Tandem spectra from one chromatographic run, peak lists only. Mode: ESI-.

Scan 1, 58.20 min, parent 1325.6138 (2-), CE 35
strong (>30%): 1231.4844 1419.5590
medium (5-30%): 1189.6824 1232.5629 1273.4529 1377.6262 1420.6290
weak (<5%): 1169.3739 1307.6959 1461.4498

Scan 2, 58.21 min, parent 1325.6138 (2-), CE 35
strong (>30%): 1973.0194
medium (5-30%): 1280.5957 1306.4985 1888.2731 1951.6803
weak (<5%): 1160.6685 1281.5237 1972.1493

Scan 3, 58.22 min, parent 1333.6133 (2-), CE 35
strong (>30%): 1169.4255 1231.7209 1232.5969 1315.6238 1435.5410 1436.6901
medium (5-30%): 1128.6083 1189.6018 1263.7845 1273.6110 1290.8149 1316.6531 1393.1810 1520.6337

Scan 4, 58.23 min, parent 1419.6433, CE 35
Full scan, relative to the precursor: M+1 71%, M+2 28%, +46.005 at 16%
strong (>30%): 1153.6057 1171.5034 1189.6399 1213.5276 1231.4927 1273.5417 1377.6423 1401.5500
medium (5-30%): 877.4472 923.4521 1025.6145 1093.5155 1255.4075 1359.4873

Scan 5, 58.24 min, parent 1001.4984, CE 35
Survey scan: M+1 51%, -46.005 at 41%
strong (>30%): 390.2941 474.4421 574.6241 609.4363 610.4526 638.9318 707.6737 755.3983 844.7418 956.7180 957.6970 958.4197 981.7629 984.0677

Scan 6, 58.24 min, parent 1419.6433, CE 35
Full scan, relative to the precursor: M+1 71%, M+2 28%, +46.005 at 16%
strong (>30%): 1171.4958 1172.5571 1189.5774 1213.4504 1231.5669 1232.5660 1273.4043 1377.6028 1401.4637 1402.5673
medium (5-30%): 877.5046 1025.4734 1093.4260 1214.5469

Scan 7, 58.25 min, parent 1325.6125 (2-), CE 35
strong (>30%): 1231.6093 1419.6388
medium (5-30%): 1127.4761 1189.5034 1273.2067 1281.5410 1286.1833 1307.5872 1357.5137 1377.6139
weak (<5%): 941.5623 1093.7622 1294.8470 1295.5391

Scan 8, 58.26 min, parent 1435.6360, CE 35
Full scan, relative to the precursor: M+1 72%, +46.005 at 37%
strong (>30%): 1187.5441 1229.4954 1247.5232 1289.4634 1375.5214 1393.5232 1417.4388
medium (5-30%): 877.5069 919.4375 1169.5728 1205.6130 1271.5457 1331.4530 1394.6562

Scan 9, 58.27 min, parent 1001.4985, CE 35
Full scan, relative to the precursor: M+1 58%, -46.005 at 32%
strong (>30%): 579.6569 603.5161 897.4921 956.7822 957.7156 983.7744
medium (5-30%): 499.2553 521.3492 612.5537 629.4663 887.3673 959.2603 981.3926 982.6548

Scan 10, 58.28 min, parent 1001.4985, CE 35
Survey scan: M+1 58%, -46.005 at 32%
strong (>30%): 590.5178 642.7137 662.4021 677.5707 957.6989 972.8271 984.4528
medium (5-30%): 355.4368 572.2740 577.8299 699.3918 871.9844 982.7676 985.6895

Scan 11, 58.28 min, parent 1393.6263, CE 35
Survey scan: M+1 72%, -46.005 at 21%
strong (>30%): 1347.6172 1348.5854 1349.5930
medium (5-30%): 1187.6047 1205.5341 1245.3048 1247.6746 1333.4307 1350.6226 1351.5665 1374.0533 1374.8623 1375.6185
weak (<5%): 1246.7195

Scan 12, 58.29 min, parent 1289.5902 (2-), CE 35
strong (>30%): 1231.5382 1232.5787 1247.5215 1248.5190 1347.5864 1348.5892
medium (5-30%): 939.4999 983.4342 1101.4917 1102.4713 1189.5198 1229.4363 1230.7496 1389.4340

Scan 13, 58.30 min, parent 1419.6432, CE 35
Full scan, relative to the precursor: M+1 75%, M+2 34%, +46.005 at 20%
strong (>30%): 1171.5308 1172.5713 1189.5181 1213.4906 1231.4584 1273.3457 1377.4946 1378.6112 1401.4520
medium (5-30%): 1093.4940 1153.5088 1190.5054 1232.5449 1402.4954

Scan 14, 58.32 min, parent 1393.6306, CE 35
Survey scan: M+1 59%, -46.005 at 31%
strong (>30%): 1347.5811 1348.6014 1349.5853 1350.4965
medium (5-30%): 1187.5735 1205.4675 1247.5690 1286.1334 1289.5808 1306.6273 1333.5078 1351.5776 1374.6646 1375.6648

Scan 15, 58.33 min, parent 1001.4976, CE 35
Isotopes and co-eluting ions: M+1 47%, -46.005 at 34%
strong (>30%): 958.4071 972.3228 984.4963
medium (5-30%): 591.7827 613.5347 641.0627 675.3762 691.2583 719.5194 734.5294 790.4817 816.5909 883.5294 968.0747

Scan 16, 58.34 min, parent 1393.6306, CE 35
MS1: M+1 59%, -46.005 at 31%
strong (>30%): 1205.3225 1247.4368 1348.5417 1349.6152 1350.6836 1351.6455 1352.4825 1375.5526
medium (5-30%): 1187.5737 1229.4990 1248.6819 1290.4905 1333.3219 1334.5615

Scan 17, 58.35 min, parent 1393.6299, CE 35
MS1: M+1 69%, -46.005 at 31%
strong (>30%): 1347.5140 1348.5851 1349.5504 1350.7170
medium (5-30%): 1187.5435 1205.5039 1247.5280 1307.3148 1333.4890 1351.5994 1369.2214 1374.8787 1375.6555
weak (<5%): 1289.7241

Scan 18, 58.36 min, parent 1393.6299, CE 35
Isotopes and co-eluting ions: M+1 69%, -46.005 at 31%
strong (>30%): 1187.5054 1247.4590 1248.5684 1333.5431 1348.8063 1349.6079 1350.5908 1351.5935 1352.6088 1375.6039
medium (5-30%): 877.3585 1188.7242 1230.2755 1347.6782

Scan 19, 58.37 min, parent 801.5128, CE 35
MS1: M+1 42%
strong (>30%): 390.3348 403.3411 475.3244 568.5670 672.4416 716.6972 729.5684
medium (5-30%): 455.3887 489.4135 509.4108 695.5065 714.4606 715.9850 757.4835

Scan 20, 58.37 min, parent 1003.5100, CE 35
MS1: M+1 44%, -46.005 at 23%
strong (>30%): 642.6841 676.5568 854.0126 861.8035 872.7445 958.6046 959.5806 972.5552 985.3752
medium (5-30%): 589.5811 677.3490 784.2345 814.9556 858.1426

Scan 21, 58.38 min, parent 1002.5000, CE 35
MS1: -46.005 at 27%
strong (>30%): 957.6886 958.6029 971.7358 972.6011 980.3972 984.2997 984.9092
medium (5-30%): 603.6449 725.2443 850.7380 875.6345 884.0647 930.6373 982.7156

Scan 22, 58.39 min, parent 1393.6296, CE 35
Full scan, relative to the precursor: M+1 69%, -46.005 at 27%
strong (>30%): 1188.1538 1205.5947 1206.4561 1248.4833 1334.6028 1349.6603 1350.5676 1351.4348 1352.6060 1375.5984 1376.6208
medium (5-30%): 878.4940 1104.4095 1369.2457

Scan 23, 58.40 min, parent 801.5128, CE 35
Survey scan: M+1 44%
strong (>30%): 390.3716 403.2912 475.3394 568.5712 672.4920 716.5421 729.5126
medium (5-30%): 455.3808 509.4290 574.4321 623.5033 695.5717 714.5638 757.6307

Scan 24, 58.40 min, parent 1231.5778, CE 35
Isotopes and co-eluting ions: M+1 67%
strong (>30%): 1025.5428 1043.4458 1171.6390 1189.0642 1189.6987
medium (5-30%): 863.6284 881.5090 923.5490 925.5068 967.2972 1009.6012 1051.5988 1061.6840 1085.5417

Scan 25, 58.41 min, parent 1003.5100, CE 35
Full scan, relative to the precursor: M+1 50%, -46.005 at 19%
strong (>30%): 731.1867 958.5627 959.4993 972.0917 973.2269 985.3281
medium (5-30%): 363.1725 545.2301 613.4772 624.6299 627.3911 960.4788 967.4231 981.7948

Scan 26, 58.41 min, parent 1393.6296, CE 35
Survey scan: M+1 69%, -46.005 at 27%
strong (>30%): 1086.5728 1206.7701 1207.4944 1291.5320 1310.6121 1332.9523 1334.9949 1352.5720 1364.4768 1374.3542 1376.9404 1377.7222
medium (5-30%): 1008.6390 1249.4757

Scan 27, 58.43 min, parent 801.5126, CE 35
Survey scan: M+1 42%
strong (>30%): 390.3838 403.3721 475.4407 568.4765 672.4911 716.5619 729.6578
medium (5-30%): 455.3669 509.4362 574.4796 623.5007 695.5949 714.6617 757.5959

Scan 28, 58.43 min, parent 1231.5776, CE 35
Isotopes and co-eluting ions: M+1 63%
strong (>30%): 1189.5271
medium (5-30%): 863.4580 881.5906 923.5273 925.6134 967.3750 1025.4874 1043.5249 1051.5118 1061.5234 1085.4982 1170.6959 1171.5935 1188.6760

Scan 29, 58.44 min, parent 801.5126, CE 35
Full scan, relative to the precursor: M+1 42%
strong (>30%): 390.2806 403.3219 475.3279 672.5173 716.5176 729.5157
medium (5-30%): 455.3972 476.4016 509.3926 568.5182 673.4724 695.5737 715.7141 717.5381

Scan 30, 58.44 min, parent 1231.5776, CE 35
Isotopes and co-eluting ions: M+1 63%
strong (>30%): 1025.5065 1043.4902 1189.5663 1190.5187
medium (5-30%): 863.4847 881.4719 923.3691 925.5299 967.3845 1026.5720 1044.5894 1051.5067 1171.5305 1172.5669

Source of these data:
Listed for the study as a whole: food metagenome, blank sample
MS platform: LTQ-FT (Thermo Fisher Scientific)
Run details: food: Natto; organism: food metagenome
Project: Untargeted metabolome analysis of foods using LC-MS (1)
